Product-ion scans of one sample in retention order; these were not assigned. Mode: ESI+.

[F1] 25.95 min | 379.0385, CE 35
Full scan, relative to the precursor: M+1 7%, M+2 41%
strong (>30%): 310.958 309.985

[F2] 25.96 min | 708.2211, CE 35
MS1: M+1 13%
strong (>30%): 370.045 595.492 369.068 339.014 340.054
medium (5-30%): 207.155 208.067 596.485 352.051 609.427 559.128 614.386 681.762 321.124 350.893
weak (<5%): 577.555 322.063 546.050 235.047 676.031 677.963 471.561

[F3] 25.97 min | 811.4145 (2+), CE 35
strong (>30%): 737.018 736.314 680.479
medium (5-30%): 788.301 679.770 1164.586 1165.541 722.671 793.627 666.614 789.043 1222.579 737.991 1065.583 723.460 1221.441 1166.468 665.791 728.214 995.497 1066.583 802.289

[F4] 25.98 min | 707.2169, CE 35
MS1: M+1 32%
strong (>30%): 369.020 339.010
medium (5-30%): 207.192 595.483 351.030 321.067
weak (<5%): 544.942

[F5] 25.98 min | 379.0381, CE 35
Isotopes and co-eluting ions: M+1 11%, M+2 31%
strong (>30%): 310.961 310.000

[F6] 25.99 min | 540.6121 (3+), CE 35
strong (>30%): 509.844 334.961 657.957 720.017 365.319 455.192 308.271 179.461 513.258
medium (5-30%): 418.532 522.915 177.359 379.265 493.945 494.785 394.320 413.015 366.207 586.456

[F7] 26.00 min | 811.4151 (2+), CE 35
strong (>30%): 736.620 680.151
medium (5-30%): 737.465 788.213 1164.533 666.143 722.652 1165.568 681.009 794.051 1065.454 789.098 1221.583 801.868 1222.643 1066.497
weak (<5%): 994.390 1166.478 793.356 727.654 995.362 728.520

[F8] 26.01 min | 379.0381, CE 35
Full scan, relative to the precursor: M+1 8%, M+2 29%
strong (>30%): 310.998
medium (5-30%): 310.000

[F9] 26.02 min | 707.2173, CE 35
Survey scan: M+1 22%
strong (>30%): 369.123 339.060 207.131
medium (5-30%): 351.135 595.554 321.082
weak (<5%): 689.292 521.237 613.556

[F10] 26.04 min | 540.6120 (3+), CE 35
strong (>30%): 512.248 736.363 521.647 522.410 226.065 360.227 344.567 301.179
medium (5-30%): 195.101 430.241 497.179 526.180 245.161 315.330 523.565 187.294 476.192 465.906 325.026 1136.712

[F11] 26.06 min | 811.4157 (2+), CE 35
strong (>30%): 736.732 680.232
medium (5-30%): 737.356 788.283 1165.527 666.366 722.772 681.092 793.689 1164.528 789.007 1065.481 737.965 1222.570 1066.528 802.026
weak (<5%): 1166.640 1221.728 994.586 727.551 723.540 728.624

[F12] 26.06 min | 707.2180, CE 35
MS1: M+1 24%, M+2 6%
strong (>30%): 369.068 339.060
medium (5-30%): 207.177 351.105 595.438 321.223
weak (<5%): 688.408

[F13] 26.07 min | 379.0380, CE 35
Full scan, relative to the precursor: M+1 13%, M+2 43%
strong (>30%): 310.966 309.980

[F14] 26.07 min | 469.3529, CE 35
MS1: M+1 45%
strong (>30%): 432.767 451.048 371.392 292.129 426.187 362.309 221.125 353.204 379.127
medium (5-30%): 382.227 437.324 452.485 434.443 332.931 411.385 453.105 460.371 335.387 400.755 191.158 331.039 203.056

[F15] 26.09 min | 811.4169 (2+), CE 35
strong (>30%): 736.657 680.150
medium (5-30%): 737.460 788.520 722.757 1165.598 680.927 1164.582 666.180 1065.514 793.265 1222.574 787.914 801.748 793.921 727.752 1066.528
weak (<5%): 1166.679 1221.687 994.440 723.524 667.022

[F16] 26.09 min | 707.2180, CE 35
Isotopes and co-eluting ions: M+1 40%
strong (>30%): 369.082 339.085 207.160
medium (5-30%): 595.536 351.164 321.140
weak (<5%): 688.083 542.255 653.133 544.787 671.015

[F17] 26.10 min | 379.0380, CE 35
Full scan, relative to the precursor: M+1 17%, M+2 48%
strong (>30%): 310.968 309.977

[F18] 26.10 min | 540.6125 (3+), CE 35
strong (>30%): 522.194 391.908 576.427 523.012 373.283 399.198
medium (5-30%): 482.874 469.890 497.442 739.464 484.690 513.359 426.321 327.209 466.342 461.994 419.290 736.232 482.258 315.278 378.360 681.304

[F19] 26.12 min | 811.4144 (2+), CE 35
strong (>30%): 736.648 680.096
medium (5-30%): 737.471 1165.571 788.624 1164.448 722.761 666.138 681.086 787.838 794.069 793.181 1222.589 1065.408 1221.624
weak (<5%): 727.743 801.808 1066.501 1166.665 723.624 456.375 308.148

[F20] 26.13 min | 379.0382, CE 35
strong (>30%): 311.024 310.140

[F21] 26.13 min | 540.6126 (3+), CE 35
strong (>30%): 522.399 457.053 509.514 310.053 519.360 727.855 566.724 540.605 409.444 402.276
medium (5-30%): 267.164 736.745 183.990 492.348 523.138 678.890 237.041 232.441 338.097 495.901 609.310 410.943

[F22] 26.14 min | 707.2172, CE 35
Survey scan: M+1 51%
strong (>30%): 369.111 339.057
medium (5-30%): 207.141 595.475 351.189 321.165 613.438
weak (<5%): 543.349 341.372 670.973 521.285 689.057 609.307 608.636 399.376 225.019 279.316

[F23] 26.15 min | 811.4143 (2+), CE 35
strong (>30%): 736.629 680.115
medium (5-30%): 737.613 788.118 1164.557 1165.587 680.994 666.071 722.639 793.275 1065.470 1221.625 788.990 723.381 794.054 1222.646
weak (<5%): 801.689 1066.521 1166.557 666.937 728.530 727.718

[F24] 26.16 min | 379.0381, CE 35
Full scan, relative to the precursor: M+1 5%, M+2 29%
strong (>30%): 310.970 310.029

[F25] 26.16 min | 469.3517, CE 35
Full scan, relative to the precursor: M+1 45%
strong (>30%): 450.765 459.666 387.761 437.312 356.736 423.063 446.532 340.191 394.979
medium (5-30%): 415.477 428.034 413.435 363.181 224.072 411.778 337.984 378.107 306.346 335.393 352.437 353.292 276.846

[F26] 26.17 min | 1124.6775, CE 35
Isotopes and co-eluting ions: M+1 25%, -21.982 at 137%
strong (>30%): 1066.617 1065.705
medium (5-30%): 1106.597 1105.671 995.554
weak (<5%): 1096.722 994.648 1038.572 863.553 864.622

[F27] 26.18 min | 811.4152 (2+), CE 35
strong (>30%): 737.045 736.268 680.086
medium (5-30%): 788.139 1164.508 722.716 1165.562 680.971 666.437 1221.546 793.154 1065.447 1066.457 1222.555 994.346 665.790 727.685 995.433 802.115
weak (<5%): 1166.599 788.876 1223.609

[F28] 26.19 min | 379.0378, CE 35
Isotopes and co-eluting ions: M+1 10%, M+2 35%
strong (>30%): 310.975 310.008

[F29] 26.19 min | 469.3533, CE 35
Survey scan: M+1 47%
strong (>30%): 451.185
medium (5-30%): 422.821 366.742 197.188 283.334 394.310
weak (<5%): 425.268 324.977 452.411 300.977 340.201 184.103 455.002 363.856 442.953 434.445 371.264

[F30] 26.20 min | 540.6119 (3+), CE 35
strong (>30%): 736.212 525.439
medium (5-30%): 736.996 406.772 522.214 485.458 518.603 491.405 492.646 680.379 340.345 808.361 514.329 497.725 523.072 449.485 196.343 379.436 496.248 415.078 555.018 327.382

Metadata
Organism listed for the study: Brassica oleracea var. capitata
Instrument: LTQ-FT (Thermo Fisher Scientific)
Sample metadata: cultivar: Kinkei201gou; organism: Brassica oleracea var. capitata; tissue: leaf
Data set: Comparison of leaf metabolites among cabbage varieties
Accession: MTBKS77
